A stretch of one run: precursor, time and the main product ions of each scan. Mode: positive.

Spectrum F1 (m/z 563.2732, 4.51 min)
94.9128 3
190.0838 10
200.0320 3
201.0397 19
202.0492 4
214.0471 4
226.8892 3
306.2451 5
306.2752 8
306.3048 5
324.1208 4
352.1119 3
394.2348 6
412.2455 84
414.6576 3
461.0229 3
545.2624 12
563.2720 100

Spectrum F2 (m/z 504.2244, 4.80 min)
97.0655 4
164.0931 75
225.0544 9
239.0690 2
243.0654 11
306.2498 6
306.2851 6
341.1383 100

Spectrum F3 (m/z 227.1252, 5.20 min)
86.0605 1
86.0969 2
90.9771 48
107.0855 1
117.9795 2
125.0594 1
153.0546 3
158.9642 5
161.9696 2
162.9722 1
163.0026 1
163.1480 1
171.0649 2
209.1535 17
227.1250 100

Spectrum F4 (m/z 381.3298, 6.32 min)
129.0480 11
131.0275 2
145.0426 15
157.1116 1
191.0405 1
299.1226 1
306.2005 1
306.2340 2
306.2643 2
306.2953 1
340.1573 1
347.2871 2
363.3182 6
365.2996 4
381.3293 100

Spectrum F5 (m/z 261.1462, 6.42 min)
120.0811 15
256.8288 5
261.1467 100

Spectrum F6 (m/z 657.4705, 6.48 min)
85.1018 14
127.1483 2
149.0234 32
239.1642 100
306.2266 2

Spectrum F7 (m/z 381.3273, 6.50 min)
77.0060 1
95.0159 1
113.0171 1
129.0480 13
131.0272 2
145.0428 16
147.0222 1
226.9982 1
323.1599 1
347.2874 2
363.3189 7
365.2990 3
381.3295 100

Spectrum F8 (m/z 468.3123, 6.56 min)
76.0763 14
95.0862 4
108.0970 4
116.8676 4
156.0413 3
212.1062 4
251.8442 4
306.1855 6
306.2152 8
306.2431 5
313.2735 100
381.2312 8
400.2034 10
450.2984 8

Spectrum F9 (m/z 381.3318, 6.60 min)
113.0170 1
129.0478 11
131.0273 1
145.0428 15
147.0220 1
268.2683 1
340.3572 1
347.2872 1
363.3176 6
365.2985 4
370.8813 1
381.3293 100

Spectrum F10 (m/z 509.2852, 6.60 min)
90.9773 3
97.0435 2
171.8852 3
238.1090 3
239.1171 11
240.1212 8
271.7756 3
281.1641 13
282.1676 21
337.1877 3
338.1927 5
441.2977 100
446.2982 5
464.2995 5

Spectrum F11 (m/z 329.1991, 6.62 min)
90.0112 4
98.9846 83
148.1121 49
174.9914 11
176.9898 4
212.0836 11
224.0835 100
226.8950 3
236.8798 3
252.9957 2
261.1030 8
264.8730 9
284.1404 16
306.2082 4
306.2361 3

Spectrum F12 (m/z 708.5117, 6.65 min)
89.0606 5
99.8768 5
306.1890 10
306.2177 11
306.2469 7
327.0790 9
382.4725 5
383.1395 23
420.2804 6
439.2044 47
463.6570 5
495.2660 100
527.4173 5
551.3282 53
607.3934 58
663.4513 41

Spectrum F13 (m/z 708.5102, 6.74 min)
91.9191 2
327.0791 9
383.1402 26
410.1939 2
439.2025 55
441.3010 3
442.3023 5
485.9118 2
495.2654 100
523.1238 2
551.3275 48
607.3911 60
663.4537 49

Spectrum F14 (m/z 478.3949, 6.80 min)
85.1017 23
140.9761 4
141.1271 10
149.0233 100
156.8154 5
251.1636 6
252.1680 9
306.1745 10
306.2030 11
306.2326 6

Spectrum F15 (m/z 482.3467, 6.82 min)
107.0857 2
153.0544 4
163.1479 9
167.0701 3
191.1432 7
237.1483 100
255.1589 30
315.1570 4
437.2894 6
441.2971 94

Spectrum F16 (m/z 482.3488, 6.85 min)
125.0595 2
153.0544 3
155.0699 3
163.1482 8
167.0704 3
191.1430 6
237.1484 100
255.1588 26
315.1565 4
437.2884 6
441.2972 80

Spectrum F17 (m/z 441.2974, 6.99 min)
80.9484 5
90.9772 4
173.2094 3
216.1021 8
217.1049 9
225.1854 11
226.1869 16
242.9745 4
315.1587 6
401.1599 4
424.2107 7
441.2977 100

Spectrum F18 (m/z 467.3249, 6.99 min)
85.0655 2
95.0861 3
109.1017 2
118.0655 2
130.0656 5
139.1123 4
149.0237 4
153.0553 2
186.1277 23
198.1286 4
210.1617 3
237.1484 100
354.2073 3
366.2062 3
399.2140 3
422.2682 12

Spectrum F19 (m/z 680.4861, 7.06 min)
132.0342 2
297.2585 3
306.1286 3
306.1594 6
306.1893 4
327.0774 11
363.1763 2
383.1410 27
439.2032 49
495.2661 100
518.9764 2
551.3287 48
607.3914 58
663.4554 35

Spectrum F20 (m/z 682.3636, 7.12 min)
147.1174 7
175.9512 5
238.1367 6
337.0225 28
393.0850 15
441.2097 8
469.1191 8
496.2697 10
497.2729 10
525.1782 29
553.3345 9
581.1507 6
581.2429 100
609.3989 12
637.3041 74

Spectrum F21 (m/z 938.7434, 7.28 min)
85.1017 10
99.1172 2
141.1637 4
149.0233 100
167.0339 27
307.1900 6
447.3484 3

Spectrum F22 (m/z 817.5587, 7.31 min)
171.0053 3
189.0154 5
329.1720 14
371.2189 58
469.3287 100

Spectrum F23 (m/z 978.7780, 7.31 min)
85.1018 4
89.0061 19
115.0214 25
143.0161 100
149.0233 38
161.0266 6
167.0337 7
329.2142 37
347.2264 3
515.4127 12

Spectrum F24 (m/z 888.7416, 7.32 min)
81.0704 4
85.1017 26
109.0650 2
127.0753 4
127.1482 4
141.1641 2
149.0233 100
155.0702 22
167.0339 24
281.2108 8
307.1902 4
441.2965 7
442.3008 7
469.3282 8
470.3324 9

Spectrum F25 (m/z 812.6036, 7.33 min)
85.1017 10
149.0233 100
167.0339 17
205.0859 4

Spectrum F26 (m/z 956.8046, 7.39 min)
85.1018 6
89.0060 19
115.0214 23
143.0161 100
155.0700 8
161.0261 6
281.2098 2
329.2143 42
347.2256 4
515.4116 11
537.3936 18
538.3979 21

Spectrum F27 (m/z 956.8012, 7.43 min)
81.0704 2
85.1017 8
89.0059 20
115.0214 27
143.0161 100
155.0699 6
161.0266 8
171.9101 2
281.2111 4
306.0187 3
306.0495 5
306.0779 4
329.2141 43
347.2231 3
384.2141 2
515.4123 15
537.3958 20
538.3998 19

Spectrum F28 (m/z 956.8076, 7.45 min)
85.1019 4
89.0061 16
99.0290 3
110.0482 2
115.0217 20
142.1846 2
143.0161 100
155.0703 5
159.8133 3
161.0270 8
281.2109 4
329.2145 36
351.9070 3
390.1872 3
426.9862 3
515.4105 16
537.3945 15
538.3972 17
585.3082 3
726.4293 3

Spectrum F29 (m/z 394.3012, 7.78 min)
80.9483 24
82.9454 5
85.0653 19
90.9772 22
149.0232 13
150.0266 10
151.0283 8
152.0309 4
158.9642 10
216.9221 6
226.9508 5
284.0247 3
394.3011 100

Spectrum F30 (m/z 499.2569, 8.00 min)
80.9484 100
82.9453 8
90.9773 9
103.1244 3
126.0226 4
136.1217 3
158.9640 7
168.9765 3
226.9515 12
300.0721 3
315.1556 3
326.3684 3
439.2801 9
441.2972 82

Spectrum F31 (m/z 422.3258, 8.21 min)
85.1017 82
86.1050 49
87.1082 8
127.1481 4
128.1515 4
149.0233 87
150.0267 100
151.0283 92
152.0310 31
167.0334 4
168.0372 4
169.0389 5

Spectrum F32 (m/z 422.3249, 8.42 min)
85.1017 33
86.1050 22
87.1084 5
149.0233 81
150.0267 100
151.0283 88
152.0310 32
169.0386 2

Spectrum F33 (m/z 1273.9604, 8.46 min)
85.1017 18
127.1482 5
149.0233 100
150.0266 11
275.1640 7
293.1741 3
419.3153 7
420.3185 3

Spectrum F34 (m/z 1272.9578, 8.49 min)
85.1017 16
127.1482 4
149.0233 100
150.0266 11
275.1640 8
276.1675 2
293.1747 2
419.3152 7
420.3189 3

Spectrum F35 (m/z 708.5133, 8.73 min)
306.1284 3
306.1570 3
306.1850 3
327.0781 10
383.1415 24
439.2027 50
495.2656 100
551.3284 51
580.7448 2
607.3907 54
639.0803 3
663.4523 42

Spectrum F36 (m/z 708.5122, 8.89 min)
90.9772 6
158.9639 4
164.9245 11
174.9530 35
184.8895 2
200.9523 33
216.9231 3
232.9126 19
242.9402 4
300.8995 6
310.9271 10
326.9667 2
327.0780 7
336.9288 4
368.8862 17
378.9146 4
383.1417 22
436.8717 7
439.2029 47
456.0993 3
495.2658 100
551.3288 50
567.4957 6
607.3906 53
663.4540 44

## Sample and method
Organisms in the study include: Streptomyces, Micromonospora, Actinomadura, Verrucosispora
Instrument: Q Exactive
Run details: method: Q Exactive, C18, positive mode; material: bacterial culture crude extract; extract: ethyl acetate; strain: PTE-081; time: 7 days; medium: medium A1
Data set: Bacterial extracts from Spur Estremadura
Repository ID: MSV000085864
